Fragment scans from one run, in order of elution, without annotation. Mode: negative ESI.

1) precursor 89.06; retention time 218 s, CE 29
74.95, 3
88.81, 999

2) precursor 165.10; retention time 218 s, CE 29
73.75, 245
74.88, 315
86.79, 169
92.81, 460
100.88, 292
101.91, 269
120.82, 418
133.00, 292
133.93, 188
135.95, 290
136.88, 999
147.06, 630
148.93, 959
164.98, 420

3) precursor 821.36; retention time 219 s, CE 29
517.29, 28
666.29, 38
698.29, 999
789.44, 139
790.44, 24
803.41, 62

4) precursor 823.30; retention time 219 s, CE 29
666.49, 20
698.41, 999
699.32, 346
700.32, 29
789.40, 65
790.37, 30
803.34, 52
804.32, 27

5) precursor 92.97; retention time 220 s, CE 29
64.92, 1
92.75, 999

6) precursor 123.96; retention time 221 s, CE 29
59.84, 83
61.69, 999
79.11, 117
79.80, 504
90.81, 62
91.68, 58
92.82, 57
94.87, 28
103.92, 119
104.82, 226
105.76, 32
123.86, 710

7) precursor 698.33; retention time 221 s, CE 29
666.24, 999
667.29, 605

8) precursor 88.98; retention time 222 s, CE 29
74.88, 6
75.88, 2
88.83, 999

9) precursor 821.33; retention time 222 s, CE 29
666.28, 45
698.27, 999
699.36, 104
771.43, 52
789.34, 42
803.37, 321
804.39, 47

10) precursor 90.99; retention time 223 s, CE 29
88.96, 12
90.75, 999

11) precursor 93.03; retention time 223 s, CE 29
71.94, 1
73.89, 3
92.73, 999

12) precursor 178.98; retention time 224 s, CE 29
86.74, 104
88.64, 316
100.88, 69
106.53, 73
112.82, 85
116.93, 58
118.93, 254
130.87, 113
135.02, 93
142.88, 548
148.98, 72
158.89, 95
160.90, 999
179.01, 66

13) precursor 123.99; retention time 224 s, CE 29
59.81, 88
61.84, 999
79.04, 207
79.73, 574
90.88, 116
91.84, 62
92.84, 56
96.79, 37
103.77, 123
104.90, 314
105.78, 95
120.63, 26
123.91, 901

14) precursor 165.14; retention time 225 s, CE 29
73.92, 250
74.87, 231
92.87, 292
99.82, 152
100.83, 257
101.79, 232
102.76, 181
120.71, 552
132.98, 550
135.94, 309
136.90, 999
146.90, 613
148.91, 694
164.93, 342

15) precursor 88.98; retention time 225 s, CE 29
87.79, 128
88.77, 999

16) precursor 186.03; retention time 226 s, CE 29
90.97, 144
91.81, 166
92.87, 172
121.94, 112
123.09, 139
124.03, 347
124.95, 282
140.76, 229
146.96, 245
147.96, 367
154.99, 107
165.97, 237
166.98, 999
167.97, 439

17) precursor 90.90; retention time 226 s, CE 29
60.05, 5
76.00, 1
90.66, 999

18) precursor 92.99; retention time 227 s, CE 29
61.90, 1
73.03, 4
73.91, 3
92.76, 999

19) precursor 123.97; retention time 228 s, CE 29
59.85, 126
61.75, 999
78.63, 49
79.66, 631
90.88, 39
91.90, 112
92.84, 75
95.98, 20
103.87, 225
104.95, 468
105.87, 57
108.17, 21
123.95, 712

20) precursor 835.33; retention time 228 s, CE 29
712.40, 24
771.46, 207
803.35, 999
804.44, 70

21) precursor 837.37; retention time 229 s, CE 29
712.43, 23
771.52, 137
772.51, 76
803.49, 999
804.36, 370
805.35, 81

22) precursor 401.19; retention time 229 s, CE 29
385.38, 999
386.26, 85

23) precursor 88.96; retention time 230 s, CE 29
87.76, 108
88.69, 999

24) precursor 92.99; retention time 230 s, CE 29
61.96, 1
72.88, 4
73.94, 4
92.76, 999

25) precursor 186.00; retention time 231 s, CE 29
90.74, 217
91.74, 308
92.82, 211
115.95, 173
122.77, 237
123.76, 432
124.91, 492
140.93, 240
141.90, 171
146.98, 639
148.01, 619
165.74, 664
166.92, 999
167.96, 535

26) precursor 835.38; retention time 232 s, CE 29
712.44, 45
727.40, 46
771.36, 305
772.35, 119
803.32, 999
804.44, 290

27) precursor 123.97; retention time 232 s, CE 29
59.72, 58
61.74, 999
78.08, 25
79.52, 880
80.51, 23
90.78, 111
91.76, 56
92.90, 84
96.70, 21
103.78, 54
104.80, 286
105.82, 27
123.72, 736

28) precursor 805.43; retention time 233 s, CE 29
593.20, 24
606.35, 20
650.35, 47
651.34, 28
682.31, 60
683.39, 23
687.34, 20
729.46, 139
730.41, 46
773.29, 999
774.39, 383

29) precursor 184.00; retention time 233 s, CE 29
88.79, 642
89.96, 263
91.02, 298
120.82, 169
132.99, 175
133.90, 200
138.95, 368
139.95, 290
145.93, 332
146.97, 287
152.89, 183
163.89, 180
164.89, 711
165.94, 999

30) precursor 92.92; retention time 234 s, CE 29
60.90, 5
61.91, 1
92.81, 999

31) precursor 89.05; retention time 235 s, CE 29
88.05, 168
88.74, 999

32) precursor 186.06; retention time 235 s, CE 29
90.78, 211
91.91, 256
92.80, 234
121.82, 194
122.94, 168
123.88, 561
124.93, 367
134.86, 157
140.95, 216
146.89, 419
147.99, 390
166.05, 503
166.86, 999
167.90, 447

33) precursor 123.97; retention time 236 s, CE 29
59.80, 39
61.77, 999
79.19, 269
79.85, 528
90.76, 53
91.83, 88
92.97, 27
103.83, 40
104.88, 184
105.93, 41
124.00, 597

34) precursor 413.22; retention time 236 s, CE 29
240.83, 999
241.97, 62

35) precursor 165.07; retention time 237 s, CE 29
73.75, 71
74.96, 74
92.93, 105
100.84, 68
101.86, 83
120.94, 169
132.88, 156
133.91, 67
135.91, 58
136.84, 357
146.87, 102
148.86, 999
149.84, 171
164.86, 274

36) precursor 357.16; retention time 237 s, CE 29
236.89, 29
240.88, 999
241.98, 84
357.17, 30

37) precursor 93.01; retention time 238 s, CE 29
59.93, 1
60.89, 4
72.01, 1
91.12, 1
92.78, 999

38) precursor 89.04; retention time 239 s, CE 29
87.96, 116
88.74, 999

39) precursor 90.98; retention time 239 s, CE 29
60.91, 3
88.90, 8
90.84, 999

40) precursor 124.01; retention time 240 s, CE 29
59.14, 34
59.75, 39
61.77, 999
78.99, 191
79.80, 462
90.69, 64
91.78, 41
104.19, 82
104.89, 176
105.72, 43
123.76, 787

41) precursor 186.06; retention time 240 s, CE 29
89.93, 120
90.81, 158
91.86, 236
92.90, 205
122.90, 164
123.99, 457
124.99, 261
140.93, 264
146.64, 562
147.91, 435
154.96, 185
165.93, 367
166.86, 999
167.81, 602

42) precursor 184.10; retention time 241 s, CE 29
88.70, 475
92.79, 141
120.79, 293
122.91, 144
133.88, 170
138.97, 250
140.00, 248
140.96, 307
145.98, 248
146.99, 243
153.97, 151
154.90, 148
164.92, 786
165.77, 999

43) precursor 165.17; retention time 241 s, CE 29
73.81, 266
74.77, 244
92.85, 311
100.83, 292
101.87, 307
120.89, 253
132.87, 372
133.74, 176
135.87, 253
136.88, 999
146.94, 368
148.88, 974
149.86, 153
164.88, 369

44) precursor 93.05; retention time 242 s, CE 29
91.82, 52
92.80, 999

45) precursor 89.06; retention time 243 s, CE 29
87.91, 121
88.91, 999

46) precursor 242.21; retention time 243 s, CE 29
181.05, 611
182.18, 80
224.11, 31
225.07, 999
226.09, 129

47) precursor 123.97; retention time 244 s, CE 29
59.71, 155
61.66, 999
79.62, 685
90.81, 63
91.98, 58
92.95, 70
103.89, 82
104.92, 219
123.80, 584

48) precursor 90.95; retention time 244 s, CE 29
61.06, 1
71.00, 3
71.97, 1
72.92, 1
90.68, 999

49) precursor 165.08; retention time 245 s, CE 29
73.79, 217
74.83, 185
92.92, 239
100.77, 207
101.69, 144
120.93, 343
131.79, 153
132.79, 371
133.84, 219
135.81, 331
136.86, 999
146.86, 495
148.81, 633
164.91, 333

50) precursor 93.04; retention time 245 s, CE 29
72.91, 8
92.69, 999

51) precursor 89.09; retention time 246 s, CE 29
87.97, 120
88.78, 999

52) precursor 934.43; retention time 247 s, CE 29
437.48, 432
520.97, 194
556.67, 251
687.06, 319
754.12, 237
843.96, 306
886.04, 999
889.14, 707
900.46, 915
902.38, 714
904.16, 471
916.21, 315
917.61, 680
920.50, 407

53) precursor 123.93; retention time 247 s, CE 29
59.82, 87
61.70, 999
79.52, 660
90.77, 66
91.95, 46
92.65, 32
103.90, 102
104.94, 213
105.94, 58
123.79, 698

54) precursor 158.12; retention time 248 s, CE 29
157.01, 52
158.12, 999

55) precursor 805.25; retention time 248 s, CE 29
682.35, 33
773.36, 999
774.47, 30

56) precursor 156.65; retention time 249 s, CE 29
156.21, 233
156.99, 999

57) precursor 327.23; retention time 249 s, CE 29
171.00, 209
193.21, 41
209.13, 168
211.18, 434
212.13, 45
221.06, 161
229.10, 999
230.16, 106
239.10, 157
247.19, 64
273.20, 55
291.22, 529
292.24, 97
309.17, 187

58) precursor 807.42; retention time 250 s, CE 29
682.44, 34
773.48, 999
774.37, 585
775.39, 157

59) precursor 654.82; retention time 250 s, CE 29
327.19, 999
492.45, 21
622.42, 20

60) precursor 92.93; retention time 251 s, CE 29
59.91, 3
60.90, 8
61.93, 1
72.03, 1
92.79, 999

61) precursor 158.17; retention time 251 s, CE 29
157.07, 122
158.07, 999

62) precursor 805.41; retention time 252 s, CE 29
593.40, 22
606.44, 21
650.30, 52
651.29, 21
682.32, 61
683.29, 30
687.38, 23
728.26, 38
729.40, 158
730.39, 59
760.33, 21
772.49, 344
773.45, 999
774.38, 420

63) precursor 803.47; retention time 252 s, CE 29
727.35, 175
728.31, 62
759.21, 65
760.31, 35
771.33, 999
772.39, 398

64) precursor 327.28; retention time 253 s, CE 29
170.94, 999
172.03, 112
201.05, 160
209.04, 62
211.07, 306
221.06, 98
229.14, 470
230.11, 79
239.13, 131
291.21, 412
292.31, 69
308.48, 68
309.33, 357
310.32, 65

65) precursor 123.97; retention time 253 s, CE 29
59.74, 117
61.71, 999
79.08, 241
79.79, 843
90.84, 108
91.69, 45
103.85, 120
104.82, 379
105.92, 52
123.77, 775

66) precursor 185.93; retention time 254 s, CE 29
90.70, 287
91.80, 269
92.84, 246
116.89, 233
121.98, 173
122.84, 209
123.91, 318
124.89, 275
146.89, 514
148.04, 482
148.79, 189
165.91, 480
166.91, 999
167.99, 378

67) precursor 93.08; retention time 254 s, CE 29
60.91, 4
73.89, 4
92.80, 999

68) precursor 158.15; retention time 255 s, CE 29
157.09, 176
158.06, 999

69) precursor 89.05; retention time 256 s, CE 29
60.90, 1
88.83, 999

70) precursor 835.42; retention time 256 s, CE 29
712.35, 116
713.42, 45
771.37, 208
772.49, 95
803.30, 999
804.43, 385

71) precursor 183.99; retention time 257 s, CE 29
88.69, 794
89.87, 156
90.77, 224
91.75, 156
119.87, 156
120.86, 184
138.87, 556
140.87, 306
144.89, 237
145.99, 356
146.92, 167
154.80, 274
164.92, 999
165.96, 729

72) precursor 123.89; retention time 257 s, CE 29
59.81, 50
61.72, 999
79.09, 150
79.76, 696
90.84, 124
91.72, 45
102.96, 31
103.95, 119
104.94, 257
105.86, 46
123.74, 785

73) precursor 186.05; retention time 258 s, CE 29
90.94, 265
91.82, 319
92.74, 255
115.92, 224
121.87, 207
122.83, 232
123.78, 448
124.80, 272
140.97, 262
146.96, 433
147.91, 481
165.90, 467
166.95, 999
168.09, 428

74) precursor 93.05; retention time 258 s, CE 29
91.89, 51
92.80, 999

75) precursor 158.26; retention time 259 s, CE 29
157.14, 215
158.14, 999

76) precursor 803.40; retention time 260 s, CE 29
727.40, 80
728.36, 41
771.32, 999
772.35, 448

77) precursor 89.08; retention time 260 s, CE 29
87.82, 99
88.79, 999

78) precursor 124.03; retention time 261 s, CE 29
59.70, 82
61.57, 999
79.67, 820
90.73, 128
91.73, 38
92.80, 34
104.15, 122
104.90, 197
105.87, 36
123.76, 663

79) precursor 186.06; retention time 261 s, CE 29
90.83, 183
91.92, 373
92.91, 194
115.95, 143
123.93, 439
124.97, 163
140.85, 273
145.98, 139
146.94, 391
148.00, 274
148.98, 132
165.81, 394
166.92, 999
167.99, 459

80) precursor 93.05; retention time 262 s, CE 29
91.86, 44
92.80, 999

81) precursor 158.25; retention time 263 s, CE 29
157.09, 230
158.08, 999

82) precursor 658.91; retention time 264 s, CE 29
329.26, 999
615.44, 21
627.02, 44
641.04, 30

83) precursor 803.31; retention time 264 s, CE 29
727.41, 24
771.43, 999
772.36, 65

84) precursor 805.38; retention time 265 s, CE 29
727.53, 22
771.38, 999
772.41, 979
773.39, 266

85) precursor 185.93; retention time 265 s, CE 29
89.76, 151
90.85, 165
91.81, 277
92.88, 230
115.87, 188
121.80, 147
123.85, 379
124.98, 281
140.98, 151
146.88, 422
147.93, 382
165.80, 377
166.88, 999
167.82, 500

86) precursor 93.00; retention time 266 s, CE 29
73.92, 4
92.77, 999

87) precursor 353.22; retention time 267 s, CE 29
124.91, 999
136.97, 139
150.94, 93
153.02, 82
193.22, 49
194.89, 994
196.03, 55
203.15, 48
221.13, 87
239.09, 54
291.18, 98
309.04, 876
310.18, 110
335.22, 103

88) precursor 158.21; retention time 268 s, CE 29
112.99, 6
157.98, 999

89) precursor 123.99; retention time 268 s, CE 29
59.77, 25
61.77, 999
79.21, 245
79.81, 334
90.82, 118
91.86, 70
92.84, 53
103.67, 85
104.80, 120
105.83, 59
123.86, 658

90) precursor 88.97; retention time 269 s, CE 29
74.90, 2
88.81, 999

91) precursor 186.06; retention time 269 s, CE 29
90.77, 270
91.80, 333
92.85, 183
116.80, 133
121.76, 194
122.89, 180
123.76, 536
124.91, 300
140.84, 287
146.98, 515
147.91, 484
165.94, 458
166.97, 999
168.03, 564

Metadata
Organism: Nicotiana tabacum
Strain: White Burley
Material: leaf
Method: LC-MS negative ion mode, Thermo LTQ
Study: M-CMV infected Nicotiana tabacum
